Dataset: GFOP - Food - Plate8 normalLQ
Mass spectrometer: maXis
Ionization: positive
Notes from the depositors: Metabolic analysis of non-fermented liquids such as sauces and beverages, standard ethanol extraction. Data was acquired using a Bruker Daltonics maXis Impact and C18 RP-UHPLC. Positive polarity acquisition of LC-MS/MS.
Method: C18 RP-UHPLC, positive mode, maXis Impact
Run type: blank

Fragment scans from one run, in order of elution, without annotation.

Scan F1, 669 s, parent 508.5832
226.2191	8
253.2653	6
254.2484	81
255.2498	11
256.2632	4
271.2744	11
281.2965	12
282.2792	91
283.2833	14
299.3022	15
310.3074	6
508.5820	100

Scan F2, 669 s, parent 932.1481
313.2206	94
314.2245	16
331.2312	16
387.2569	13
601.5198	22
602.5193	10
649.4899	20
651.5015	18
652.5018	7
669.5200	8
928.7136	12
929.7156	8
930.6219	16
932.1431	100

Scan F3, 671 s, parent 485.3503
115.9628	44
133.9736	25
143.0008	27
319.1967	37
335.1834	25
337.2072	72
339.1985	29
339.2263	100
353.2048	25
357.2350	28
369.1810	32
387.1882	55
405.2017	37
482.5585	46

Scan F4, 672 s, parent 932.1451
313.2208	100
314.2238	24
331.2346	13
387.2555	12
601.5195	32
602.5188	12
649.4874	22
650.4951	8
651.5060	22
652.5050	11
928.7160	21
929.7042	12
930.6172	51
932.1422	85

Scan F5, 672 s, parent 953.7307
353.2117	8
354.2173	2
671.4616	4
673.4928	2
893.7177	3
894.7417	2
935.7269	3
951.7195	5
953.7260	100

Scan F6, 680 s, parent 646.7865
186.1233	44
264.2697	77
371.2447	37
380.2506	38
389.2475	100
409.2682	80
438.2842	78
447.2912	67
467.3062	48
467.8132	36
505.3307	49
525.3422	47
563.3853	78
621.4272	48

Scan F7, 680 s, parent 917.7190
135.1189	2
282.1991	2
319.1866	2
319.2274	6
320.2290	2
353.2007	2
599.5057	4
600.5050	2
601.5140	4
602.5204	2
637.4789	8
638.4958	3
915.7250	2
917.7228	100

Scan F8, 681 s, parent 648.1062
264.2713	5
282.2806	2
313.2015	2
380.2461	3
389.2508	3
409.2711	4
438.7867	3
447.2982	3
467.3149	3
505.3374	4
563.3777	2
621.4131	4
646.4340	2
648.1075	100

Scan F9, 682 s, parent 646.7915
117.0902	37
264.2704	100
380.2516	51
389.2569	61
409.2630	43
409.7690	44
438.2968	71
438.7889	34
447.2910	66
467.3088	44
467.8131	48
496.3331	52
505.3349	65
621.4194	78

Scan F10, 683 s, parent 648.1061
117.0912	2
264.2706	6
282.2821	3
313.1994	2
389.2529	2
409.2661	3
438.2842	2
447.2927	2
467.3067	2
496.3375	2
505.3435	2
621.4213	2
632.6231	2
648.1069	100

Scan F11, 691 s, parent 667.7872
117.0912	3
429.2735	3
505.3376	3
563.3788	3
621.4237	2
665.4694	2
667.7873	100

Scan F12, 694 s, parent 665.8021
117.0921	48
331.2074	56
380.2455	98
389.2556	100
409.2691	84
438.2883	73
447.2975	70
452.2806	54
467.3180	58
505.3334	87
510.3376	52
525.3526	62
563.3658	64
663.4644	66
